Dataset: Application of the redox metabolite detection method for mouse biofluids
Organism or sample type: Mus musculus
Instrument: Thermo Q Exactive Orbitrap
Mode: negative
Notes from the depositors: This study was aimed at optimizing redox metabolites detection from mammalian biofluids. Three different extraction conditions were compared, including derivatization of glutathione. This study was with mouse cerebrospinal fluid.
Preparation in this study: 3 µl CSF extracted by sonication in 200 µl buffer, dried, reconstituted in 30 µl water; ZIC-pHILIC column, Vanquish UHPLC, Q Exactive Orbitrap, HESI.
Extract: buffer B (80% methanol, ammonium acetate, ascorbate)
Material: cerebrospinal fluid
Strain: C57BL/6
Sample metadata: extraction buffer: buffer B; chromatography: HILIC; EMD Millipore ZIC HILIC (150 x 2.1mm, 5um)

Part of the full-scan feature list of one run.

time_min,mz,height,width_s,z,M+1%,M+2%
8.45,93.019,2.7e4,12,-,-,-
8.45,153.092,2.3e4,26,-,-,-
8.45,169.098,2.2e4,6,-,-,-
8.45,92.025,2.1e4,15,-,-,-
8.45,244.906,2.0e4,8,-,-,-
8.47,290.088,3.3e4,12,-,-,-
8.47,154.015,7.1e4,45,-,-,-
8.47,206.950,4.7e4,15,-,-,-
8.47,162.960,4.3e4,24,-,-,-
8.47,145.124,4.2e4,35,-,-,-
8.47,155.072,3.0e4,32,-,-,-
8.47,242.221,2.9e4,38,-,-,-
8.47,157.051,2.6e4,18,-,-,-
8.47,204.913,2.1e4,23,-,-,-
8.47,96.009,2.0e4,12,-,-,-
8.47,163.113,2.0e4,9,-,-,-
8.47,105.056,1.9e4,8,-,-,-
8.47,151.051,1.9e4,24,-,-,-
8.47,144.975,1.9e4,11,-,-,-
8.49,245.043,2.7e4,17,-,-,-
8.50,257.981,1.3e5,5,-,-,-
8.50,200.020,9.7e4,6,-,-,-
8.50,248.046,9.5e4,5,-,-,-
8.50,96.977,9.5e4,8,-,-,-
8.50,327.036,8.5e4,6,-,-,-
8.50,135.026,8.4e4,14,-,-,-
8.50,127.003,5.8e4,5,-,-,-
8.50,364.991,4.7e4,5,-,-,-
8.50,269.078,4.7e4,5,-,-,-
8.50,83.014,4.1e4,32,-,-,-
8.50,201.113,2.7e4,14,-,-,-
8.50,355.031,2.5e4,5,-,-,-
8.50,227.020,2.3e4,4,-,-,-
8.50,151.076,2.3e4,23,-,-,-
8.50,416.947,2.2e4,6,-,-,-
8.50,233.191,2.0e4,8,-,-,-
8.50,212.075,2.0e4,18,-,-,-
8.50,260.992,2.0e4,6,-,-,-
8.50,260.980,1.9e4,3,-,-,-
8.50,86.025,1.9e4,11,-,-,-
8.50,170.082,1.9e4,8,-,-,-
8.52,222.915,4.3e4,3,-,-,-
8.52,125.900,3.2e4,6,-,-,-
8.52,116.080,2.6e4,42,-,-,-
8.52,111.045,2.4e4,18,-,-,-
8.52,211.025,1.9e4,9,-,-,-
8.57,201.052,9.9e4,18,-,-,-
8.57,142.999,5.7e4,9,-,-,-
8.57,127.040,2.5e4,54,-,-,-
8.57,383.101,2.3e4,13,-,-,-
8.57,131.071,2.1e4,14,-,-,-
8.57,280.207,1.9e4,9,-,-,-
8.57,112.040,1.8e4,6,-,-,-
8.60,111.009,1.3e5,8,-,-,-
8.60,275.054,9.0e4,21,-,-,-
8.60,249.042,7.5e4,3,-,-,-
8.60,330.081,5.8e4,12,-,-,-
8.60,277.051,3.2e4,11,-,-,-
8.60,239.077,3.0e4,15,-,-,-
8.60,327.036,2.4e4,3,-,-,-
8.60,229.034,2.3e4,11,-,-,-
8.60,135.039,2.1e4,9,-,-,-
8.60,170.046,2.0e4,17,-,-,-
8.60,149.061,2.0e4,8,-,-,-
8.60,258.983,1.9e4,11,-,-,-
8.62,99.009,1.3e5,5,-,-,-
8.62,228.999,1.1e5,18,-,-,-
8.62,153.020,1.1e5,18,-,-,-
8.62,215.020,7.1e4,18,-,-,-
8.62,343.031,6.1e4,31,-,-,-
8.65,101.061,1.5e5,236,-,-,-
8.65,219.071,3.4e4,15,-,-,-
8.65,183.103,2.3e4,26,-,-,-
8.65,170.082,2.0e4,6,-,-,-
8.67,439.149,1.1e5,13,1,22,-
8.67,96.977,8.9e4,8,-,-,-
8.67,94.993,3.3e4,45,-,-,-
8.67,146.961,3.1e4,30,-,-,-
8.67,184.961,2.6e4,12,-,-,-
8.67,213.143,2.5e4,29,-,-,-
8.67,149.995,2.4e4,14,-,-,-
8.67,103.040,2.3e4,15,-,-,-
8.67,130.023,2.3e4,12,-,-,-
8.67,198.990,2.2e4,20,-,-,-
8.67,211.002,2.0e4,11,-,-,-
8.70,303.125,1.6e5,11,1,7,-
8.70,315.094,1.5e5,26,-,-,-
8.70,99.009,1.4e5,9,-,-,-
8.70,185.020,1.4e5,15,-,-,-
8.70,306.986,9.3e4,6,-,-,-
8.70,142.999,6.5e4,9,-,-,-
8.70,133.014,5.4e4,35,-,-,-
8.70,232.925,5.3e4,14,-,-,-
8.70,293.010,4.9e4,5,-,-,-
8.70,103.999,4.7e4,131,-,-,-
8.70,157.014,4.3e4,11,-,-,-
8.70,125.900,4.2e4,23,-,-,-
8.70,427.127,4.2e4,10,-,-,-
8.70,277.145,3.2e4,6,-,-,-
8.70,473.240,2.8e4,18,-,-,-
8.70,173.082,2.7e4,41,-,-,-
8.70,159.030,2.6e4,11,-,-,-
8.70,91.040,2.6e4,29,-,-,-
8.70,270.252,2.5e4,6,-,-,-
8.70,123.009,2.3e4,27,-,-,-
8.70,233.030,2.1e4,18,-,-,-
8.70,118.966,2.1e4,11,-,-,-
8.70,102.028,2.1e4,12,-,-,-
8.70,130.984,2.0e4,6,-,-,-
8.70,112.999,1.9e4,23,-,-,-
8.70,295.007,1.9e4,8,-,-,-
8.70,142.015,1.9e4,11,-,-,-
8.72,207.002,5.1e4,17,-,-,-
8.72,291.036,4.4e4,20,-,-,-
8.72,353.090,4.2e4,9,-,-,-
8.72,124.988,3.4e4,23,-,-,-
8.72,97.030,3.3e4,23,-,-,-
8.72,261.025,3.1e4,39,-,-,-
8.72,173.046,2.9e4,18,-,-,-
8.72,234.158,2.8e4,24,-,-,-
8.72,122.033,2.7e4,36,-,-,-
8.72,239.202,2.2e4,14,-,-,-
8.72,222.062,2.1e4,12,-,-,-
8.72,86.970,2.0e4,9,-,-,-
8.75,113.036,1.3e5,20,-,-,-
8.75,273.073,7.7e4,12,1,21,-
8.75,177.041,3.4e4,18,-,-,-
8.75,112.040,2.3e4,6,-,-,-
8.75,125.061,2.2e4,14,-,-,-
8.75,199.134,2.2e4,18,-,-,-
8.75,262.057,2.1e4,21,-,-,-
8.75,249.062,2.1e4,5,-,-,-
8.77,159.066,3.0e4,72,-,-,-
8.77,287.041,2.9e4,17,-,-,-
8.77,158.979,2.7e4,15,-,-,-
8.77,260.980,2.4e4,9,-,-,-
8.77,209.030,2.1e4,9,-,-,-
8.77,112.988,1.9e4,20,-,-,-
8.79,331.072,2.0e4,9,-,-,-
8.80,343.137,6.8e4,12,-,-,-
8.80,185.056,6.3e4,18,-,-,-
8.80,176.044,5.9e4,11,-,-,-
8.80,127.004,5.5e4,20,-,-,-
8.80,142.999,5.4e4,8,-,-,-
8.80,239.140,4.1e4,45,-,-,-
8.80,218.950,4.0e4,33,-,-,-
8.80,334.126,3.8e4,9,-,-,-
8.80,187.061,2.9e4,15,-,-,-
8.80,188.057,2.8e4,8,-,-,-
8.80,385.116,2.5e4,5,-,-,-
8.80,96.009,2.3e4,14,-,-,-
8.80,139.015,2.1e4,15,-,-,-
8.80,105.056,2.1e4,8,-,-,-
8.80,329.052,2.1e4,12,-,-,-
8.80,125.036,2.0e4,11,-,-,-
8.80,244.990,1.9e4,14,-,-,-
8.82,125.024,8.1e4,32,-,-,-
8.82,135.024,7.0e4,6,-,-,-
8.82,157.014,5.6e4,6,-,-,-
8.82,269.078,3.9e4,5,-,-,-
8.82,124.040,3.2e4,42,-,-,-
8.82,156.030,3.1e4,38,-,-,-
8.82,74.025,2.8e4,24,-,-,-
8.82,170.997,2.4e4,17,-,-,-
8.82,170.010,2.1e4,12,-,-,-
8.82,360.123,2.0e4,6,-,-,-
8.84,307.084,6.1e4,24,-,-,-
8.85,149.046,6.4e4,39,-,-,-
8.85,162.070,6.4e4,15,-,-,-
8.85,417.188,3.2e4,17,-,-,-
8.85,266.151,3.1e4,31,-,-,-
8.85,93.019,3.0e4,11,-,-,-
8.85,169.098,2.8e4,35,-,-,-
8.85,123.057,2.3e4,12,-,-,-
8.87,359.120,1.4e5,21,-,-,-
8.87,242.052,1.5e5,18,-,-,-
8.87,99.009,1.3e5,8,-,-,-
8.87,96.977,9.0e4,8,-,-,-
8.87,95.014,8.5e4,38,-,-,-
8.87,83.014,6.4e4,9,-,-,-
8.87,360.011,3.4e4,5,-,-,-
8.87,293.069,3.4e4,6,-,-,-
8.87,86.000,3.4e4,21,-,-,-
8.87,103.004,3.2e4,44,-,-,-
8.87,241.145,3.0e4,14,-,-,-
8.87,261.059,2.9e4,9,-,-,-
8.87,174.956,2.8e4,18,-,-,-
8.87,162.077,2.3e4,15,-,-,-
8.87,299.044,2.1e4,9,-,-,-
8.87,131.071,1.9e4,9,-,-,-
8.87,306.088,1.9e4,17,-,-,-
8.89,257.982,1.3e5,3,1,19,11
8.89,293.049,1.1e5,5,-,-,-
8.89,327.036,9.1e4,3,-,-,-
8.89,313.023,8.0e4,3,-,-,-
8.89,426.938,4.4e4,3,-,-,-
8.89,416.947,4.2e4,5,-,-,-
8.89,269.078,4.1e4,3,-,-,-
8.89,364.991,3.2e4,4,-,-,-
8.89,331.031,3.2e4,5,-,-,-
8.89,273.025,2.8e4,10,-,-,-
8.89,355.031,2.6e4,6,-,-,-
8.89,325.084,2.5e4,9,-,-,-
8.89,385.042,2.1e4,6,-,-,-
8.90,463.094,6.5e4,27,-,-,-
8.90,205.053,5.7e4,36,-,-,-
8.90,309.174,3.9e4,28,-,-,-
8.90,188.020,3.5e4,24,-,-,-
8.90,72.993,3.4e4,53,-,-,-
8.90,247.063,3.3e4,20,-,-,-
8.90,215.021,3.1e4,9,-,-,-
8.90,207.012,2.7e4,12,-,-,-
8.90,294.135,2.4e4,16,-,-,-
8.90,238.128,2.2e4,7,-,-,-
8.90,141.004,2.2e4,9,-,-,-
8.90,353.201,2.0e4,20,-,-,-
8.90,263.041,2.0e4,15,-,-,-
8.90,350.976,1.9e4,6,-,-,-
8.92,333.050,7.9e4,13,-,-,-
8.92,282.034,7.5e4,24,-,-,-
8.92,310.126,7.5e4,13,-,-,-
8.92,546.172,5.8e4,11,-,-,-
8.92,337.206,2.1e4,6,-,-,-
8.93,124.991,8.8e4,23,-,-,-
8.93,287.011,7.4e4,6,2,28,-
8.93,135.025,5.4e4,8,-,-,-
8.93,196.979,3.7e4,9,-,-,-
8.93,126.020,3.6e4,26,-,-,-
8.93,99.045,3.5e4,78,-,-,-
8.93,212.065,3.4e4,15,-,-,-
8.93,196.011,3.3e4,27,-,-,-
8.93,152.044,3.3e4,20,-,-,-
8.93,130.999,3.1e4,24,-,-,-
8.93,188.028,3.0e4,14,-,-,-
8.93,211.025,2.5e4,21,-,-,-
8.93,198.050,2.4e4,8,-,-,-
8.93,117.056,2.3e4,12,-,-,-
8.93,94.978,2.1e4,6,-,-,-
8.95,130.062,1.3e5,14,-,-,-
8.95,361.008,9.5e4,33,-,-,-
8.95,153.017,9.4e4,32,-,-,-
8.95,180.060,5.0e4,30,-,-,-
8.95,175.032,4.4e4,17,-,-,-
8.95,178.096,3.2e4,83,-,-,-
8.95,224.065,2.5e4,15,-,-,-
8.95,258.008,2.5e4,6,-,-,-
8.95,130.051,2.3e4,12,-,-,-
8.95,335.933,2.1e4,8,-,-,-
8.95,401.076,1.9e4,14,-,-,-
8.98,141.017,7.8e4,32,-,-,-
8.98,144.030,3.4e4,23,-,-,-
8.99,324.083,1.2e5,11,-,-,-
8.99,419.067,3.1e4,35,-,-,-
8.99,503.143,2.3e4,15,-,-,-
9.00,141.007,1.4e5,8,-,-,-
9.00,131.035,1.4e5,39,-,-,-
9.00,245.030,5.9e4,22,-,-,-
9.00,92.048,5.1e4,14,-,-,-
9.00,339.056,4.1e4,11,-,-,-
9.00,199.098,3.6e4,36,-,-,-
9.00,196.054,3.5e4,9,-,-,-
9.00,379.069,3.5e4,21,-,-,-
9.00,361.039,3.1e4,11,-,-,-
9.00,445.083,3.0e4,14,-,-,-
9.00,223.960,2.9e4,16,-,-,-
9.00,140.978,2.6e4,11,-,-,-
9.00,285.026,2.5e4,16,-,-,-
9.00,289.990,2.5e4,8,-,-,-
9.00,267.995,2.4e4,12,-,-,-
9.00,102.028,2.4e4,18,-,-,-
9.00,130.023,2.4e4,17,-,-,-
9.00,157.051,2.3e4,30,-,-,-
9.00,357.049,2.3e4,5,-,-,-
9.00,385.041,2.3e4,6,-,-,-
9.00,241.012,2.2e4,5,-,-,-
9.00,260.041,2.2e4,5,-,-,-
9.00,263.944,1.9e4,5,-,-,-
9.00,417.984,1.8e4,5,-,-,-
9.02,406.001,1.9e4,12,-,-,-
9.03,93.035,1.6e5,233,-,-,-
9.03,229.968,1.0e5,15,-,-,-
9.03,247.979,8.3e4,21,-,-,-
9.03,185.995,7.4e4,8,-,-,-
9.03,127.004,5.9e4,20,-,-,-
9.03,114.015,5.7e4,9,-,-,-
9.03,384.019,5.2e4,15,-,-,-
9.03,217.047,5.0e4,17,-,-,-
9.03,269.961,4.4e4,14,-,-,-
9.03,283.973,3.5e4,12,-,-,-
9.03,125.900,3.0e4,11,-,-,-
9.03,172.025,3.0e4,11,-,-,-
9.03,103.040,3.0e4,35,-,-,-
9.03,364.053,2.6e4,16,-,-,-
9.03,211.134,2.3e4,8,-,-,-
9.03,227.129,1.9e4,11,-,-,-
9.03,74.025,1.9e4,12,-,-,-
9.04,362.078,1.0e5,12,-,-,-
9.05,70.030,1.0e5,9,-,-,-
9.05,136.040,5.0e4,92,-,-,-
9.05,97.030,3.1e4,9,-,-,-
9.05,383.101,3.0e4,8,-,-,-
9.05,243.963,2.8e4,17,-,-,-
9.05,114.936,2.6e4,9,-,-,-
9.05,253.002,2.3e4,8,-,-,-
9.05,346.056,2.1e4,8,-,-,-
9.05,375.058,2.0e4,6,-,-,-
9.05,388.050,1.9e4,11,-,-,-
9.08,113.012,5.7e4,15,-,-,-
9.08,444.046,3.1e4,15,-,-,-
9.08,225.984,2.9e4,7,-,-,-
9.08,576.100,2.2e4,9,-,-,-
9.08,112.999,2.1e4,8,-,-,-
9.08,92.025,2.1e4,6,-,-,-
9.08,187.061,2.0e4,13,-,-,-
9.08,170.046,1.9e4,8,-,-,-
9.10,186.013,1.1e5,16,-,-,-
9.10,278.057,9.4e4,6,1,18,36
9.10,257.982,7.8e4,4,-,-,-
9.10,327.036,5.6e4,5,-,-,-
9.10,126.003,5.0e4,23,-,-,-
9.10,249.042,4.4e4,2,-,-,-
9.10,307.989,3.0e4,3,-,-,-
9.10,149.995,2.4e4,41,-,-,-
9.10,166.015,2.1e4,42,-,-,-
9.10,235.031,2.0e4,19,-,-,-
9.10,303.019,2.0e4,4,-,-,-
9.10,535.156,1.9e4,6,-,-,-
9.10,249.171,1.9e4,6,-,-,-
9.12,374.054,1.3e5,12,-,-,-
9.12,541.995,3.5e4,9,-,-,-
9.13,123.902,1.1e5,130,-,-,-
9.13,98.025,1.1e5,27,-,-,-
9.13,416.981,9.2e4,15,-,-,-
9.13,359.043,6.7e4,9,-,-,-
9.13,603.994,6.3e4,11,1,32,-
9.13,154.012,6.1e4,18,-,-,-
9.13,398.020,4.9e4,20,-,-,-
9.13,163.997,4.7e4,18,-,-,-
9.13,115.017,4.3e4,19,-,-,-
9.13,278.999,4.2e4,15,-,-,-
9.13,354.984,3.5e4,18,-,-,-
9.13,410.973,3.1e4,8,-,-,-
9.13,355.031,2.9e4,7,-,-,-
9.13,356.976,2.7e4,11,-,-,-
9.13,318.052,2.6e4,6,-,-,-
9.13,392.003,2.5e4,16,-,-,-
9.13,149.061,2.3e4,8,-,-,-
9.13,396.971,2.2e4,7,-,-,-
9.13,367.053,2.1e4,15,-,-,-
9.13,291.036,2.0e4,4,-,-,-
9.13,420.002,2.0e4,4,-,-,-
9.13,227.052,1.9e4,6,-,-,-
9.13,581.977,1.9e4,6,-,-,-
9.14,319.048,1.1e5,7,-,-,-
9.15,438.962,1.1e5,17,1,18,-
9.15,239.065,6.6e4,14,-,-,-
9.15,187.002,6.4e4,15,-,-,-
9.15,85.017,5.3e4,15,-,-,-
9.15,370.021,5.1e4,12,-,-,-
9.15,563.052,4.2e4,12,-,-,-
9.15,213.049,4.1e4,16,-,-,-
9.15,125.900,2.9e4,9,-,-,-
9.15,378.032,2.7e4,9,-,-,-
9.15,213.143,2.5e4,7,-,-,-
9.15,600.997,2.5e4,11,-,-,-
9.15,173.046,2.3e4,13,-,-,-
9.15,283.010,2.2e4,8,-,-,-
9.15,271.004,2.0e4,11,-,-,-
9.15,151.077,2.0e4,6,-,-,-
9.17,354.044,2.7e4,16,-,-,-
9.18,332.063,1.1e5,14,1,21,-
9.18,84.009,8.5e4,104,-,-,-
9.18,96.977,7.7e4,6,-,-,-
9.18,147.067,6.5e4,4,-,-,-
9.18,114.016,6.0e4,7,-,-,-
9.18,241.962,3.0e4,16,-,-,-
9.18,585.020,2.7e4,14,-,-,-
9.18,581.998,2.6e4,10,-,-,-
9.18,367.956,2.5e4,7,-,-,-
9.18,323.014,2.4e4,7,-,-,-
9.18,516.090,2.4e4,10,-,-,-
9.18,140.035,2.0e4,9,-,-,-
9.18,500.112,2.0e4,9,-,-,-
9.18,97.030,1.9e4,10,-,-,-
9.20,111.009,1.4e5,15,-,-,-
9.20,145.067,6.0e4,12,-,-,-
9.20,152.989,4.6e4,16,-,-,-
9.20,227.065,3.3e4,14,-,-,-
9.20,126.020,3.2e4,7,-,-,-
9.20,212.002,3.0e4,35,-,-,-
9.20,343.077,2.9e4,12,-,-,-
9.20,522.092,2.9e4,6,-,-,-
9.20,392.013,2.3e4,4,-,-,-
9.20,198.990,2.2e4,15,-,-,-
9.20,112.988,2.2e4,7,-,-,-
9.20,259.984,1.9e4,3,-,-,-
9.20,456.984,1.9e4,7,-,-,-
9.22,314.041,2.0e4,13,-,-,-
9.23,146.059,8.0e4,18,-,-,-
9.23,109.041,7.4e4,23,-,-,-
